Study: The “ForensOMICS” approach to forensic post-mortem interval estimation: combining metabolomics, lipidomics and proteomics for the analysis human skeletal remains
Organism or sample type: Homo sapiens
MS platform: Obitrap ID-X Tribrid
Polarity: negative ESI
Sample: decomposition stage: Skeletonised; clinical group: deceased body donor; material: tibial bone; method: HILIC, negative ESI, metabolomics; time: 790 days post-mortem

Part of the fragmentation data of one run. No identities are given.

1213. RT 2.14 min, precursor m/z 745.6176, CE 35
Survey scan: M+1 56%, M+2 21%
{299.257 100}

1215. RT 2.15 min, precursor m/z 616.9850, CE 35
{84.990 83 | 170.990 18 | 179.932 9 | 207.966 11 | 244.007 11 | 263.752 10 | 299.257 13 | 375.238 26 | 382.272 10 | 436.355 9 | 462.285 17 | 480.296 100 | 481.298 30 | 554.316 10 | 570.345 51 | 571.347 38}

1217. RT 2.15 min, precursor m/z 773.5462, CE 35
{100.933 8 | 115.920 5 | 124.931 3 | 155.029 2 | 158.974 10 | 181.148 2 | 194.955 3 | 197.940 3 | 205.158 3 | 239.179 2 | 299.258 8 | 331.384 3 | 367.244 6 | 473.280 100 | 473.319 5 | 595.383 5 | 674.307 3}

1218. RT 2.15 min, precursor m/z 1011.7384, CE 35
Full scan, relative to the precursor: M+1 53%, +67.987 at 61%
{107.053 9 | 112.034 9 | 124.862 10 | 125.900 10 | 128.834 9 | 130.913 13 | 228.102 12 | 246.130 13 | 258.766 13 | 299.257 100 | 367.245 50 | 386.981 14 | 453.452 17 | 489.020 14 | 528.482 15 | 595.456 15 | 621.504 81 | 713.544 16}

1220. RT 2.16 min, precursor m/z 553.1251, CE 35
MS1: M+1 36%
{113.954 14 | 127.905 15 | 195.939 15 | 223.027 20 | 225.006 100 | 284.973 45 | 291.140 18 | 357.011 33 | 373.045 21}

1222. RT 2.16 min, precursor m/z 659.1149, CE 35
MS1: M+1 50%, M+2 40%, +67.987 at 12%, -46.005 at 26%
{91.021 57 | 165.040 31 | 223.027 72 | 225.006 100 | 239.058 31 | 243.017 10 | 282.994 18 | 297.045 13 | 299.025 71 | 299.258 9 | 313.077 18 | 357.012 49 | 358.991 10 | 373.043 68 | 375.024 19 | 375.238 8 | 462.286 9 | 480.295 42 | 481.298 41 | 612.391 21 | 613.394 43 | 640.519 8}

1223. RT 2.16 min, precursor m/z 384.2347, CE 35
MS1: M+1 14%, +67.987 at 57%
{84.009 33 | 177.833 23 | 206.191 23 | 208.141 27 | 300.261 100 | 356.294 27 | 384.234 66}

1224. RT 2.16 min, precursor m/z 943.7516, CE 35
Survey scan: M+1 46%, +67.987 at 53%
{168.060 11 | 241.123 13 | 299.257 100 | 459.969 14 | 485.516 16 | 621.506 83 | 837.443 16}

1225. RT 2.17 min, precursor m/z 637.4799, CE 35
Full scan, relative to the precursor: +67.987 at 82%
{134.910 17 | 141.961 18 | 176.010 17 | 196.941 15 | 292.760 17 | 299.257 100 | 305.214 19 | 309.124 16 | 312.755 18 | 399.062 18}

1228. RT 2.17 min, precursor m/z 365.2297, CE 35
{105.037 22 | 106.902 20 | 214.230 23 | 233.133 23 | 258.153 21 | 279.849 22 | 297.242 64 | 365.234 100}

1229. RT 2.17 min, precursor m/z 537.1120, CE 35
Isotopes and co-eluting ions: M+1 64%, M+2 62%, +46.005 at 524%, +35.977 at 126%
{78.979 3 | 91.021 11 | 93.001 4 | 112.985 3 | 116.932 3 | 125.032 3 | 149.009 5 | 165.040 7 | 166.836 3 | 177.194 3 | 223.027 100 | 239.058 20 | 241.038 4 | 264.907 3 | 297.046 7 | 315.058 3 | 315.365 3}

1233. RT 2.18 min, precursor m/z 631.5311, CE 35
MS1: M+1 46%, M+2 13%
{299.258 100}

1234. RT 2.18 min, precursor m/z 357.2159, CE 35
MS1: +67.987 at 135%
{89.106 25 | 175.951 28 | 260.766 27 | 299.257 61 | 311.257 32 | 315.062 26 | 357.216 100}

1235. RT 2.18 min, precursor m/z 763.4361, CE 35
{144.191 15 | 158.975 18 | 171.168 17 | 282.994 20 | 299.025 20 | 299.261 19 | 310.746 18 | 314.945 19 | 333.022 21 | 441.187 29 | 461.159 21 | 627.519 100 | 717.565 44 | 763.438 55}

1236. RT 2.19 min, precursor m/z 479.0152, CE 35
{122.863 100 | 132.154 88 | 178.225 92 | 216.983 100 | 371.733 84 | 411.326 89 | 432.337 93 | 433.008 86 | 448.938 83}

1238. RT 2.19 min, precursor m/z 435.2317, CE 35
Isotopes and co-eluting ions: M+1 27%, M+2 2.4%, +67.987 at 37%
{86.973 2 | 112.985 35 | 149.009 3 | 151.005 3 | 165.040 13 | 167.036 5 | 236.927 2 | 237.270 2 | 299.026 3 | 299.258 100 | 319.223 4 | 367.245 68}

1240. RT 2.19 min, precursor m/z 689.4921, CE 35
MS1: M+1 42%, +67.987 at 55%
{91.022 13 | 96.066 14 | 112.990 13 | 115.849 13 | 237.013 14 | 299.257 100 | 300.023 13 | 363.437 14 | 367.245 65 | 463.287 19 | 553.334 25 | 570.293 13 | 609.414 22 | 621.505 41 | 643.385 18}

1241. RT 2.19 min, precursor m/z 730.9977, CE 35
{125.019 9 | 134.988 100 | 158.975 12 | 220.988 16 | 351.041 9 | 462.285 17 | 552.340 23 | 594.381 11 | 657.035 9 | 684.434 14}

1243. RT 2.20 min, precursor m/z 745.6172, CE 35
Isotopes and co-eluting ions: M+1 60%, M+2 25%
{168.998 3 | 299.257 100 | 340.181 3 | 351.315 2 | 468.917 2}

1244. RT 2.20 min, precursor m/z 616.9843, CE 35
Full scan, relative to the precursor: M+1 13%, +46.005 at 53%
{84.990 73 | 107.099 11 | 124.920 12 | 375.238 19 | 480.295 100 | 481.297 36 | 528.167 12 | 570.345 59 | 571.346 29 | 577.297 13 | 581.655 11}

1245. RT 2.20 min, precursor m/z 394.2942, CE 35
{107.079 91 | 148.196 77 | 183.184 80 | 187.979 100 | 387.311 88}

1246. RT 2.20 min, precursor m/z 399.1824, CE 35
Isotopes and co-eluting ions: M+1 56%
{78.880 22 | 116.928 44 | 154.042 20 | 247.219 22 | 294.988 21 | 346.160 29 | 399.182 100}

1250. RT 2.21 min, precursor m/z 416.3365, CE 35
{65.205 12 | 74.194 14 | 84.008 48 | 101.234 16 | 104.807 13 | 106.161 13 | 110.590 14 | 119.336 16 | 139.901 14 | 173.402 100 | 173.411 83 | 239.285 15}

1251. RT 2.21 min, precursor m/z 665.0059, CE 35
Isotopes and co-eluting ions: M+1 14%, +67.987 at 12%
{84.990 48 | 87.008 100 | 100.000 36 | 110.052 40 | 162.855 38 | 180.198 42 | 187.191 44 | 227.070 38 | 239.263 36 | 280.858 38 | 596.721 37}

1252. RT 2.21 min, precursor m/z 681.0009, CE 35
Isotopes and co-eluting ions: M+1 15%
{84.990 100 | 86.971 4 | 151.861 3 | 170.990 26}

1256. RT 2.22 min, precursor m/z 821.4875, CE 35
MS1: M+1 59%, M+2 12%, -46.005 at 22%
{96.978 17 | 107.022 20 | 110.882 19 | 110.888 23 | 113.060 100 | 115.895 20 | 127.142 21 | 138.943 28 | 179.055 40 | 255.895 29 | 322.322 30 | 396.332 37}

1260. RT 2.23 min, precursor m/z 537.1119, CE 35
{72.911 11 | 80.053 10 | 86.953 11 | 111.043 11 | 112.985 22 | 149.009 12 | 223.027 100 | 235.223 10 | 239.058 25 | 297.045 16 | 359.095 13}

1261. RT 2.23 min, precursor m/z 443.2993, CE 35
{77.889 38 | 83.050 35 | 102.956 100 | 110.975 85 | 204.016 35 | 228.886 37 | 260.881 41}

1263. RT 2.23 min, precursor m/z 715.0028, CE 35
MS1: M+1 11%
{104.999 56 | 120.036 18 | 125.067 17 | 134.988 100 | 158.975 20 | 204.993 20 | 310.016 18 | 370.810 17 | 443.798 17 | 446.392 19 | 594.603 20}

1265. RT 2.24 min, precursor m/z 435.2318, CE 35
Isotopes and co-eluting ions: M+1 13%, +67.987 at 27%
{112.985 52 | 152.995 29 | 162.831 23 | 165.040 29 | 299.257 100 | 367.245 50 | 431.161 24}

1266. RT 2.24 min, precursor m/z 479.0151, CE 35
{79.056 69 | 96.057 71 | 108.956 86 | 117.137 83 | 274.275 74 | 296.831 81 | 305.052 84 | 402.436 74 | 415.318 100}

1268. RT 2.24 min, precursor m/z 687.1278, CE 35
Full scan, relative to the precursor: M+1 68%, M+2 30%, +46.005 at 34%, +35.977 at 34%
{91.022 16 | 105.112 17 | 165.039 22 | 208.141 16 | 223.027 73 | 225.006 100 | 255.994 18 | 282.994 23 | 357.011 17 | 373.042 26 | 379.435 16 | 423.485 16 | 466.864 24 | 628.998 17 | 659.200 18}

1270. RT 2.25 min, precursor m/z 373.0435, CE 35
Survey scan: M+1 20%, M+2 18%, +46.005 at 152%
{63.985 28 | 87.102 34 | 91.022 61 | 122.005 35 | 125.055 32 | 156.113 32 | 168.961 29 | 169.980 29 | 174.956 38 | 214.259 31 | 225.006 33 | 260.796 29 | 282.993 71 | 301.004 51 | 357.013 100}

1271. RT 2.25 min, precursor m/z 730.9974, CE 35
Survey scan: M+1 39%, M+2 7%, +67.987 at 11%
{124.995 4 | 134.988 100 | 142.108 4 | 158.976 5 | 168.865 4 | 220.988 13 | 226.794 4 | 462.288 9 | 552.338 11 | 594.380 9 | 684.434 11}

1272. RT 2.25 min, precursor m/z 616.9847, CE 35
{79.931 8 | 84.990 25 | 124.974 9 | 333.037 10 | 354.691 8 | 375.238 13 | 462.282 10 | 480.295 100 | 481.298 22 | 562.688 11 | 570.344 37 | 571.346 18 | 599.311 10 | 607.188 10}

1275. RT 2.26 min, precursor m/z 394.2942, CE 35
{63.326 17 | 69.876 14 | 69.946 14 | 70.800 14 | 71.441 13 | 151.862 15 | 173.404 100 | 198.690 17 | 345.988 16}

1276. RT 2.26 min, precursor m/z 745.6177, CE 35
{107.132 19 | 124.958 33 | 299.258 100 | 459.304 30}

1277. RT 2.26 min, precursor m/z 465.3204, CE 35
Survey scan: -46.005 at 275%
{89.024 41 | 137.024 67 | 260.871 84 | 403.319 100}

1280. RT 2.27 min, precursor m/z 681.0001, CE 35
{84.990 100 | 84.993 20 | 107.101 26 | 117.876 20 | 125.056 22 | 125.955 21 | 170.990 39 | 333.975 21 | 348.060 24}

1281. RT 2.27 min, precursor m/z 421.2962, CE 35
{89.024 100 | 148.956 25 | 252.938 16 | 357.283 34 | 375.272 48 | 410.651 14}

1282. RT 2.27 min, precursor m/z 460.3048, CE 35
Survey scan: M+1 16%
{71.103 85 | 72.044 88 | 176.176 90 | 181.146 94 | 274.913 99 | 286.945 97 | 307.057 100 | 309.964 92}

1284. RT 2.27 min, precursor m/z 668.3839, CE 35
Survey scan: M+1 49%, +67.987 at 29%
{107.110 10 | 125.015 10 | 139.815 9 | 147.074 10 | 162.131 10 | 369.438 11 | 622.378 100}

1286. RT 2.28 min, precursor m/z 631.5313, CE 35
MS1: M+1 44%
{213.761 14 | 240.125 12 | 250.063 12 | 299.258 100 | 606.233 15}

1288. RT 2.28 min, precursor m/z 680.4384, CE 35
{99.033 8 | 100.140 9 | 113.051 8 | 114.151 9 | 118.000 9 | 121.879 9 | 241.772 10 | 243.160 9 | 293.704 10 | 297.757 9 | 356.279 9 | 391.254 9 | 462.710 9 | 501.167 9 | 575.434 9 | 680.439 100}

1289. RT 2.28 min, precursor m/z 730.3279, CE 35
{95.894 28 | 100.934 78 | 106.978 29 | 158.976 35 | 462.287 57 | 478.846 29 | 539.070 29 | 552.338 81 | 678.493 31 | 684.435 100}

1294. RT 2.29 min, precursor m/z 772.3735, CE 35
{100.933 63 | 109.033 23 | 115.920 39 | 158.975 100 | 158.982 36 | 175.095 34 | 196.242 44 | 259.125 36 | 279.054 39 | 282.706 38 | 304.878 37 | 451.333 40 | 462.284 78 | 594.382 100 | 717.937 42}

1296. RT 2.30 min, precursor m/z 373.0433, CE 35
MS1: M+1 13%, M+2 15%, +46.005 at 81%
{146.960 56 | 174.955 100 | 225.007 73 | 282.994 73 | 304.912 56 | 327.289 76 | 357.013 97}

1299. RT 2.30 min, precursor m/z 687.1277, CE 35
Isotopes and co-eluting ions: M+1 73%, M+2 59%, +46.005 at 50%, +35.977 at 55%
{80.968 11 | 91.021 18 | 95.023 12 | 113.069 12 | 167.891 12 | 214.200 12 | 223.027 34 | 224.007 13 | 225.006 100 | 282.993 21 | 299.024 18 | 317.343 13 | 357.011 15 | 358.274 14}

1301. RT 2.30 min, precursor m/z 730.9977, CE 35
{134.988 100 | 158.975 8 | 220.987 13 | 240.285 8 | 254.916 14 | 390.838 9 | 390.890 9 | 462.286 15 | 476.749 8 | 552.338 18 | 594.382 13 | 684.436 28 | 689.531 11}

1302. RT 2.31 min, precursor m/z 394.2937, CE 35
{75.157 18 | 86.986 17 | 87.452 16 | 97.998 17 | 118.508 16 | 142.872 17 | 160.215 19 | 173.409 100}

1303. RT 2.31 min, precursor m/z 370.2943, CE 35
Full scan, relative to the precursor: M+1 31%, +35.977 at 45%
{81.037 22 | 108.927 20 | 112.985 54 | 140.901 24 | 308.295 29 | 340.283 30 | 370.294 100}

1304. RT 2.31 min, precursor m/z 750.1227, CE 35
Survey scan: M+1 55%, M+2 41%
{103.928 45 | 106.101 41 | 126.899 50 | 178.043 69 | 183.820 59 | 315.663 70 | 332.049 77 | 355.843 100}

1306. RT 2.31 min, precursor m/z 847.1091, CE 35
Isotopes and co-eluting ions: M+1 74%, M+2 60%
{92.916 47 | 100.933 80 | 115.920 90 | 124.887 53 | 132.987 77 | 133.123 67 | 141.042 61 | 158.974 80 | 415.746 85 | 530.282 96 | 537.243 100 | 583.840 86}

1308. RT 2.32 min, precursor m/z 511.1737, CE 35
{102.956 31 | 112.998 17 | 132.849 19 | 188.166 17 | 238.930 23 | 260.882 17 | 315.061 45 | 333.072 100 | 359.819 17 | 361.772 18 | 395.966 18 | 465.168 83}

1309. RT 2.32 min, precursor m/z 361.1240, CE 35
{61.988 100 | 73.036 9 | 106.960 11 | 121.065 9 | 167.915 11}

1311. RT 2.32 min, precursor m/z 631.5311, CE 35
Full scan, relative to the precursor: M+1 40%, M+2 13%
{148.173 11 | 187.053 10 | 299.258 100 | 356.338 12}

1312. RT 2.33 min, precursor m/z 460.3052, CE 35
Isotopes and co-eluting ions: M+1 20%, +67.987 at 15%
{83.882 70 | 160.021 76 | 219.096 76 | 282.860 86 | 377.419 85 | 421.867 87 | 439.344 100}

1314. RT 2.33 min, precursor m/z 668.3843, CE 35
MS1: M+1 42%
{79.186 11 | 92.893 10 | 93.219 13 | 98.820 14 | 108.268 12 | 152.018 11 | 152.437 11 | 173.407 100 | 183.622 13 | 622.379 77}

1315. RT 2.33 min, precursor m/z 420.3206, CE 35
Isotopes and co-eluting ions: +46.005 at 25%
{69.914 14 | 70.937 11 | 89.024 100 | 148.956 16 | 188.873 11 | 279.199 13 | 357.282 25 | 375.273 20 | 412.752 12 | 416.918 13}

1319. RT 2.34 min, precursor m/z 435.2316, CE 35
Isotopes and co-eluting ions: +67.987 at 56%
{119.863 54 | 137.087 64 | 139.084 52 | 159.009 52 | 299.258 100}

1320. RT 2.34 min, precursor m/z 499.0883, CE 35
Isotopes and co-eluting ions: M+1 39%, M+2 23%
{70.990 79 | 75.960 73 | 158.978 92 | 225.263 85 | 364.369 100}

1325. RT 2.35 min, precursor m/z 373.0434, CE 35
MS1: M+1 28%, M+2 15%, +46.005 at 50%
{105.033 42 | 164.112 39 | 174.955 100 | 272.328 40 | 304.912 54 | 357.012 57}

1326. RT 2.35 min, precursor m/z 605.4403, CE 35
{81.927 26 | 100.933 99 | 112.985 47 | 115.920 65 | 135.170 27 | 158.975 81 | 214.165 29 | 258.780 30 | 263.919 29 | 267.232 37 | 311.221 100 | 338.370 30 | 364.382 34 | 364.878 30 | 429.936 28 | 453.486 32 | 605.440 98}
